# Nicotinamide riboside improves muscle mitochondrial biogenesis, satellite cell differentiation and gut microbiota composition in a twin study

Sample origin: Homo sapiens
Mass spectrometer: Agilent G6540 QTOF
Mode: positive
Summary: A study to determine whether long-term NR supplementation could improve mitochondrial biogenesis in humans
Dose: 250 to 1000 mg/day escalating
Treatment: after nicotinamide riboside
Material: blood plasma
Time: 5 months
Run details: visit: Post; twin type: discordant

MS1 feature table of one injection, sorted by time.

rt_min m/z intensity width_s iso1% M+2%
5.59 58.065 5.3e2 9 - -
5.59 128.018 5.0e2 2 - -
5.60 148.003 1.9e3 4 - -
5.60 316.982 1.7e3 4 - -
5.60 382.378 1.2e3 7 - -
5.60 463.978 1.1e3 3 - -
5.60 187.058 5.8e2 7 - -
5.61 272.232 4.2e2 5 - -
5.62 223.154 9.0e2 9 - -
5.62 133.077 4.6e2 11 - -
5.62 384.350 4.6e2 5 - -
5.62 169.061 4.6e2 8 - -
5.62 383.391 4.5e2 7 - -
5.63 316.319 4.4e2 7 - -
5.64 173.079 1.5e3 8 - -
5.64 216.922 6.1e2 3 - -
5.64 377.324 5.4e2 7 - -
5.64 156.948 4.7e2 4 - -
5.64 169.095 3.9e2 4 - -
5.64 325.198 3.8e2 5 - -
5.65 158.964 1.8e3 4 - -
5.65 111.055 3.9e2 6 - -
5.66 413.265 1.8e3 5 - -
5.66 294.939 1.4e3 2 - -
5.66 362.925 1.4e3 3 - -
5.66 144.063 1.2e3 4 - -
5.66 498.901 1.2e3 2 - -
5.66 140.068 1.1e3 4 - -
5.66 284.296 7.1e2 10 - -
5.67 90.977 2.1e3 4 - -
5.67 199.129 1.4e3 11 36 -
5.67 217.103 8.8e2 3 - -
5.67 250.178 7.2e2 6 - -
5.67 281.196 4.9e2 10 - -
5.67 679.507 4.4e2 6 - -
5.68 497.419 5.1e2 5 - -
5.68 339.040 4.6e2 9 - -
5.68 361.022 4.1e2 6 - -
5.69 527.434 1.0e3 7 - -
5.69 237.168 8.8e2 15 - -
5.69 644.497 7.1e2 7 - -
5.69 189.084 5.5e2 5 - -
5.69 309.226 5.4e2 20 - -
5.69 237.232 4.7e2 6 - -
5.69 322.289 3.9e2 3 - -
5.70 56.049 1.5e3 4 - -
5.70 468.389 1.2e3 110 29 -
5.70 196.127 6.4e2 29 - -
5.70 501.195 5.0e2 7 - -
5.70 229.198 4.8e2 5 - -
5.70 179.126 4.5e2 21 - -
5.70 285.297 4.0e2 10 - -
5.71 570.456 1.5e3 75 46 -
5.71 223.155 8.3e2 18 - -
5.71 89.059 5.2e2 4 - -
5.71 702.538 4.1e2 6 - -
5.72 317.058 7.4e2 7 - -
5.72 256.177 6.6e2 23 - -
5.72 134.966 5.6e2 7 - -
5.72 145.985 4.8e2 16 - -
5.72 479.216 4.0e2 4 - -
5.73 395.357 7.4e2 8 - -
5.73 242.222 5.1e2 5 - -
5.73 237.233 5.1e2 3 - -
5.74 288.290 1.4e3 15 - -
5.74 784.526 8.2e2 5 49 -
5.74 276.194 5.3e2 6 - -
5.74 571.464 4.4e2 7 - -
5.75 227.152 4.8e2 3 - -
5.75 409.370 4.5e2 21 - -
5.76 203.139 1.9e3 3 - -
5.76 231.083 4.3e2 21 - -
5.77 136.048 1.9e3 3 - -
5.77 170.032 1.4e3 2 - -
5.77 251.185 8.9e2 16 - -
5.77 226.157 7.5e2 9 - -
5.77 210.163 4.8e2 4 - -
5.77 165.112 4.8e2 27 - -
5.77 87.055 3.9e2 3 - -
5.78 157.170 1.8e3 24 - -
5.78 114.066 1.6e3 3 - -
5.78 364.341 9.3e2 39 - -
5.78 794.521 9.1e2 2 55 -
5.78 262.038 7.0e2 3 - -
5.78 311.314 5.9e2 4 - -
5.81 227.174 7.6e2 23 - -
5.81 312.362 4.7e2 11 - -
5.81 283.170 4.5e2 4 - -
5.81 259.090 4.4e2 4 - -
5.81 166.123 4.2e2 7 - -
5.82 146.082 2.2e3 3 - -
5.82 168.123 1.3e3 44 - -
5.82 243.288 8.6e2 7 - -
5.82 203.103 8.0e2 6 - -
5.82 167.012 4.4e2 9 - -
5.83 247.141 7.2e2 2 - -
5.83 174.122 4.1e2 9 - -
5.84 64.016 1.6e3 29 - -
5.84 198.159 1.0e3 13 - -
5.84 56.049 8.5e2 4 - -
5.84 428.390 7.0e2 3 - -
5.84 227.155 4.6e2 6 - -
5.84 156.113 3.9e2 9 - -
5.85 310.311 1.7e3 39 - -
5.85 161.093 1.4e3 2 - -
5.85 427.388 9.7e2 3 - -
5.85 752.500 7.0e2 2 - -
5.85 225.129 6.5e2 8 - -
5.85 377.330 5.0e2 9 - -
5.85 316.320 4.7e2 27 - -
5.85 169.098 4.1e2 5 - -
5.85 134.966 3.8e2 5 - -
5.86 180.086 1.8e3 5 - -
5.86 211.106 1.4e3 2 - -
5.86 382.379 1.1e3 24 - -
5.86 295.212 8.4e2 23 - -
5.86 428.337 6.2e2 21 - -
5.86 160.096 5.2e2 8 - -
5.86 381.343 4.6e2 9 - -
5.86 157.134 4.4e2 9 - -
5.86 416.146 3.9e2 4 - -
5.86 123.055 3.9e2 17 - -
5.87 212.146 9.9e2 45 - -
5.87 226.159 9.3e2 15 - -
5.87 614.483 8.7e2 27 - -
5.87 189.087 8.1e2 4 - -
5.87 425.365 7.0e2 5 - -
5.87 145.076 5.7e2 23 - -
5.87 229.196 3.9e2 7 - -
5.88 541.449 4.3e2 7 - -
5.88 538.537 4.1e2 15 - -
5.88 80.947 4.0e2 6 - -
5.89 198.088 2.1e3 3 - -
5.89 114.055 6.9e2 21 - -
5.89 628.501 5.6e2 12 - -
5.90 251.188 6.6e2 5 - -
5.90 276.197 5.9e2 11 - -
5.90 791.517 5.2e2 2 - -
5.90 246.144 4.6e2 5 - -
5.90 125.070 4.4e2 4 - -
5.91 188.103 5.6e2 3 - -
5.92 247.093 2.2e3 2 - -
5.92 90.935 6.6e2 12 - -
5.92 300.203 4.6e2 7 - -
5.92 281.196 4.2e2 11 - -
5.92 133.080 4.1e2 4 - -
5.93 199.131 7.7e2 13 - -
5.94 148.096 1.4e3 2 - -
5.94 146.081 1.2e3 4 - -
5.94 129.102 9.8e2 9 - -
5.94 116.070 6.7e2 13 - -
5.94 199.128 5.8e2 9 - -
5.94 187.058 5.2e2 13 - -
5.94 363.310 4.4e2 21 - -
5.95 317.057 9.3e2 7 - -
5.95 244.191 8.6e2 4 - -
5.95 195.185 5.6e2 64 - -
5.95 176.102 5.5e2 7 - -
5.95 377.326 5.5e2 18 - -
5.95 428.384 5.0e2 23 - -
5.95 378.329 3.9e2 4 - -
5.96 380.337 9.6e2 75 - -
5.96 330.240 4.5e2 3 - -
5.96 784.528 4.2e2 10 - -
5.97 395.356 7.6e2 21 33 -
5.97 391.339 3.8e2 7 - -
5.98 394.164 1.1e3 6 - -
5.98 227.174 1.0e3 3 - -
5.98 383.397 7.6e2 15 - -
5.98 322.284 4.8e2 15 - -
5.98 428.332 3.8e2 8 - -
5.99 56.049 2.3e3 3 - -
5.99 164.029 1.9e3 4 - -
5.99 173.091 1.1e3 2 - -
5.99 225.131 7.2e2 10 - -
6.00 336.318 6.5e2 20 - -
6.00 142.947 5.2e2 10 - -
6.00 139.049 3.8e2 4 - -
6.01 189.124 7.7e2 2 - -
6.01 209.135 5.7e2 3 - -
6.01 325.199 4.9e2 12 - -
6.02 176.108 1.4e3 4 - -
6.02 295.209 6.9e2 8 - -
6.02 203.114 6.7e2 5 - -
6.02 435.321 5.8e2 31 - -
6.03 197.090 2.0e3 4 - -
6.03 112.075 5.2e2 5 - -
6.03 138.057 5.1e2 9 - -
6.03 59.060 4.4e2 9 - -
6.03 358.368 3.9e2 9 - -
6.04 335.095 7.0e2 5 - -
6.04 237.171 6.2e2 7 - -
6.04 282.278 5.8e2 13 - -
6.04 425.365 4.5e2 10 - -
6.05 383.398 9.9e2 15 - -
6.05 184.073 7.9e2 12 - -
6.05 208.170 3.8e2 6 - -
6.06 229.197 4.2e2 9 - -
6.06 538.536 3.9e2 12 - -
6.06 262.254 3.8e2 4 - -
